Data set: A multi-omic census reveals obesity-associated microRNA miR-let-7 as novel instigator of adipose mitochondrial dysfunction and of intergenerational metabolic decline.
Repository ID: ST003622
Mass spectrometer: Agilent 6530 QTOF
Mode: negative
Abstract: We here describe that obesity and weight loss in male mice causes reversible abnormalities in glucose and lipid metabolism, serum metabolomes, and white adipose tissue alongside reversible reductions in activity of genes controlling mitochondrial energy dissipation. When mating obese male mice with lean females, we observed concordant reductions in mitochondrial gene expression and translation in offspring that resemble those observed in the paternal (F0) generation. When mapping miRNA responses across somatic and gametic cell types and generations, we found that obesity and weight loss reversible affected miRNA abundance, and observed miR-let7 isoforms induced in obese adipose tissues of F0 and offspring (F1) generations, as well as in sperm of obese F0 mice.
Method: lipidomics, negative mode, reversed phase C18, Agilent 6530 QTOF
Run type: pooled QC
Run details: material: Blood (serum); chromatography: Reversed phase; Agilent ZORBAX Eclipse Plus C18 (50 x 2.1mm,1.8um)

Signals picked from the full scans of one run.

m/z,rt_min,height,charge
199.168,1.33,2.6e4,1
239.057,1.33,2.1e4,1
281.171,1.34,5.6e3,1
542.311,1.34,4.4e3,-
580.360,1.35,3.0e5,1
662.362,1.35,1.8e4,1
1101.709,1.35,6.8e3,1
738.351,1.35,5.6e3,1
506.322,1.35,4.0e3,-
744.368,1.36,5.1e3,-
299.256,1.36,4.2e3,1
319.189,1.38,1.1e4,1
237.184,1.39,5.1e4,1
489.275,1.39,1.7e4,1
498.287,1.39,4.1e3,-
271.225,1.41,5.2e3,1
469.295,1.43,3.7e3,1
478.291,1.44,1.2e4,1
540.364,1.45,4.7e3,1
353.211,1.46,4.1e3,-
568.357,1.48,9.7e3,1
473.280,1.52,1.6e4,1
555.342,1.53,3.7e3,-
511.361,1.56,3.5e3,-
606.375,1.59,4.9e3,1
249.183,1.64,1.0e4,1
225.184,1.65,2.9e4,1
489.275,1.65,1.5e4,1
307.187,1.65,6.1e3,1
499.169,1.66,4.9e3,-
100.932,1.75,5.2e3,-
218.004,1.75,3.7e3,-
341.267,1.75,4.9e3,1
248.958,1.76,5.7e3,-
158.973,1.77,1.1e4,1
355.225,1.82,3.8e3,-
1105.741,1.86,1.3e4,1
746.383,1.86,6.1e3,1
508.338,1.86,6.0e3,1
582.376,1.87,4.3e5,1
